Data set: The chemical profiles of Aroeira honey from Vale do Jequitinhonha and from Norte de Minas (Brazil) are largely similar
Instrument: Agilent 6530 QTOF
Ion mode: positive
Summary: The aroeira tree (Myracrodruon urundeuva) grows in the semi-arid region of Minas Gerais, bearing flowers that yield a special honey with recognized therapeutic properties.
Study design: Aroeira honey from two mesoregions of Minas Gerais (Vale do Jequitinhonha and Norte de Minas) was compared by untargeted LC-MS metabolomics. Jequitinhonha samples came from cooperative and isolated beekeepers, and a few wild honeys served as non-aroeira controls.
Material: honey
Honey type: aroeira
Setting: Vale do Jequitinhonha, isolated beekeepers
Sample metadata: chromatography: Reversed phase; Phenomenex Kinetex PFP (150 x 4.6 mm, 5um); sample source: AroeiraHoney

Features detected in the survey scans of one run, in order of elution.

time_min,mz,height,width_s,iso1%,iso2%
7.02,140.953,1.3e3,4,-,-
7.02,236.131,1.1e3,3,-,-
7.03,132.101,1.7e3,27,-,-
7.03,326.161,9.4e2,4,-,-
7.04,105.034,1.1e3,22,-,-
7.04,179.070,1.0e3,5,-,-
7.04,128.951,2.2e3,72,-,-
7.05,227.127,1.4e3,5,-,-
7.05,317.113,1.3e3,6,-,-
7.05,109.100,9.6e2,7,-,-
7.06,231.082,1.2e3,7,-,-
7.07,258.124,2.0e3,4,-,-
7.07,252.122,1.3e3,3,-,-
7.08,140.956,1.5e3,14,-,-
7.09,110.975,2.2e3,17,-,-
7.09,136.075,1.4e3,7,-,-
7.09,124.041,9.8e2,14,-,-
7.10,289.155,3.9e3,4,15,-
7.10,137.964,1.2e3,32,-,-
7.10,170.996,1.2e3,30,-,-
7.10,301.188,1.0e3,4,-,-
7.10,188.880,9.6e2,21,-,-
7.11,207.033,1.2e3,43,-,-
7.11,441.802,1.1e3,35,-,-
7.11,383.149,9.9e2,7,-,-
7.12,206.118,1.5e3,8,-,-
7.12,231.086,1.4e3,6,-,-
7.13,151.086,2.1e3,4,-,-
7.13,134.061,1.7e3,4,-,-
7.13,316.994,1.1e3,27,-,-
7.13,313.122,9.5e2,13,-,-
7.14,149.059,1.6e3,6,-,-
7.14,100.931,1.3e3,9,-,-
7.14,134.943,9.5e2,6,-,-
7.15,512.374,1.9e3,4,-,-
7.15,185.110,1.6e3,11,-,-
7.15,152.980,1.5e3,17,-,-
7.15,365.107,1.4e3,11,-,-
7.15,265.023,1.4e3,33,-,-
7.15,137.061,1.1e3,12,-,-
7.15,513.376,1.0e3,3,-,-
7.15,259.206,1.0e3,4,-,-
7.15,107.049,3.4e3,5,-,-
7.15,309.095,2.9e3,4,-,-
7.15,285.153,2.9e3,19,-,-
7.15,124.961,1.0e3,9,-,-
7.16,276.123,2.5e3,4,-,-
7.16,529.152,1.7e3,4,-,-
7.16,175.921,1.5e3,13,-,-
7.16,121.081,9.7e2,8,-,-
7.17,349.139,3.0e3,5,32,-
7.17,446.202,1.5e3,17,-,-
7.20,382.149,1.9e3,30,-,-
7.20,122.968,1.9e3,25,-,-
7.20,261.131,1.2e3,7,-,-
7.20,273.184,1.1e3,27,-,-
7.20,299.113,1.2e3,5,-,-
7.20,339.111,9.4e2,6,-,-
7.21,123.117,1.8e3,7,-,-
7.21,315.156,1.6e3,19,-,-
7.22,141.002,1.7e3,21,-,-
7.22,391.186,1.2e3,3,-,-
7.22,231.083,1.1e3,7,-,-
7.22,187.152,9.4e2,14,-,-
7.23,185.113,1.5e3,6,-,-
7.23,341.267,9.7e2,9,-,-
7.24,414.271,1.9e3,12,-,-
7.24,151.113,1.0e3,5,-,-
7.25,173.106,2.1e3,4,-,-
7.26,123.116,2.3e3,6,-,-
7.26,192.103,1.7e3,7,-,-
7.26,289.096,1.7e3,5,-,-
7.26,169.121,1.5e3,5,-,-
7.26,268.147,1.3e3,3,-,-
7.26,104.050,1.0e3,13,-,-
7.26,245.079,1.4e3,10,-,-
7.27,109.102,1.5e3,6,-,-
7.27,238.107,1.3e3,7,-,-
7.28,311.138,1.0e3,6,-,-
7.28,313.123,9.7e2,8,-,-
7.29,148.076,3.2e3,4,-,-
7.29,132.102,1.6e3,5,-,-
7.29,149.060,1.5e3,2,-,-
7.29,247.109,1.4e3,4,-,-
7.29,113.000,1.1e3,18,-,-
7.29,102.945,9.5e2,27,-,-
7.30,207.114,1.6e3,5,-,-
7.30,146.096,1.2e3,5,-,-
7.31,225.124,1.9e3,4,-,-
7.31,110.068,1.0e3,4,-,-
7.31,126.949,9.6e2,11,-,-
7.31,160.076,2.8e3,5,-,-
7.31,191.119,1.4e3,3,-,-
7.31,258.173,1.1e3,4,-,-
7.31,268.143,1.0e3,8,-,-
7.32,128.144,3.3e3,25,-,-
7.32,150.113,1.8e3,24,-,-
7.33,190.087,2.3e3,33,-,-
7.33,117.058,2.2e3,5,-,-
7.33,116.931,1.7e3,9,-,-
